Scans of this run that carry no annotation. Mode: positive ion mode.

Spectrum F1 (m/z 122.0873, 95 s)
m/z	Relative intensity
79.0543	4.6
105.0698	100.0
122.0874	35.1

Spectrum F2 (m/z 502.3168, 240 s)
m/z	Relative intensity
55.0537	7.3
69.0690	5.4
70.0640	8.1
72.0797	100.0
75.0542	8.1
86.0952	86.4
137.0579	13.5
143.1158	45.2
171.1104	25.3
185.1619	10.5
213.1561	10.6
215.1362	4.0
225.1571	7.1
233.1462	12.1
236.1243	6.5
270.1772	52.8
355.2653	5.1
383.2592	9.4

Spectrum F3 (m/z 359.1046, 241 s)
m/z	Relative intensity
61.0100	25.2
70.0643	5.6
72.0797	6.7
84.0431	4.5
84.0796	6.2
85.0271	8.2
86.0952	64.6
87.0251	41.6
104.9991	4.6
116.0689	4.7
133.0299	100.0
141.1002	7.0
155.1156	6.5
183.1105	8.3
200.1365	26.6
227.0818	20.8
228.1315	17.2
359.1039	79.8

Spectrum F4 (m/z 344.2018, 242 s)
m/z	Relative intensity
60.0801	11.0
67.0533	6.7
70.0641	9.5
72.0796	4.7
85.0270	100.0
86.0950	27.7
91.0527	11.8
93.0683	6.5
95.0839	12.6
109.0994	6.8
119.0836	32.5
137.0940	27.7
147.0781	4.9
165.0883	7.3
199.1774	5.7
201.1087	11.9
285.1294	7.3
344.2010	84.6

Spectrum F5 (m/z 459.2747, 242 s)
m/z	Relative intensity
70.0640	11.9
72.0796	54.5
84.0430	14.4
84.0793	4.0
86.0950	100.0
102.0533	14.2
110.0697	5.8
137.0579	9.5
138.0892	7.0
156.0994	7.1
180.0991	6.7
183.1098	15.8
201.1203	31.2
229.1144	19.4
231.1666	26.6
324.1869	5.9
342.1968	7.0

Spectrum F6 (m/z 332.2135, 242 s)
m/z	Relative intensity
60.0436	22.5
72.0796	5.1
86.0950	100.0
87.0539	15.4
121.0993	6.5
128.1048	9.4
132.0998	11.1
139.1096	6.3
151.0729	8.1
173.1257	93.9
179.0674	15.8
201.1201	41.7
203.1239	7.7
219.1300	6.2
225.0721	23.2
251.0865	7.4
259.1859	8.7
269.0976	12.4

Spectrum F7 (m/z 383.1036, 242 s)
m/z	Relative intensity
56.0487	3.7
61.0098	29.4
70.0641	7.2
72.0795	3.7
84.0793	4.3
85.0270	6.9
86.0949	5.1
87.0249	39.9
104.0511	4.0
104.9986	3.1
105.0351	4.1
110.0693	3.6
119.0587	17.7
120.0789	6.0
133.0296	65.3
136.0737	3.3
251.0806	53.3
383.1027	100.0

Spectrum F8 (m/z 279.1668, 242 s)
m/z	Relative intensity
86.0949	85.4
120.0787	100.0
149.0207	36.0
166.0833	7.9
201.0426	10.1
219.0529	16.2
279.1649	9.6

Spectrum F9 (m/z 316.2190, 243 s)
m/z	Relative intensity
69.0687	4.7
86.0949	100.0
132.0997	7.9
157.1308	44.5
185.1252	25.7
234.1445	24.6

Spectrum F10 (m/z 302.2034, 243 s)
m/z	Relative intensity
72.0794	10.2
86.0948	100.0
132.0998	12.5
143.1152	32.2
171.1097	19.0
189.1196	7.1
256.1121	9.8

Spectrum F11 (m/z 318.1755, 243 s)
m/z	Relative intensity
60.0436	11.0
72.0796	23.7
86.0949	100.0
130.0627	20.4
132.0786	43.8
144.0783	33.5
146.0579	18.7
159.0890	75.8
159.1093	35.2
170.0569	13.7
173.1259	9.6
187.1046	11.1
188.0671	35.7
194.1017	8.8
205.0938	29.7
234.1456	10.6
301.1487	39.9
318.1752	22.4

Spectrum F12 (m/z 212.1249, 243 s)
m/z	Relative intensity
96.0790	8.5
124.0736	100.0
126.0893	6.6
138.0890	22.6
166.1198	4.4
194.1146	4.9
212.1243	24.0

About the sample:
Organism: Mus musculus
Mass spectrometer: Q Exactive
Data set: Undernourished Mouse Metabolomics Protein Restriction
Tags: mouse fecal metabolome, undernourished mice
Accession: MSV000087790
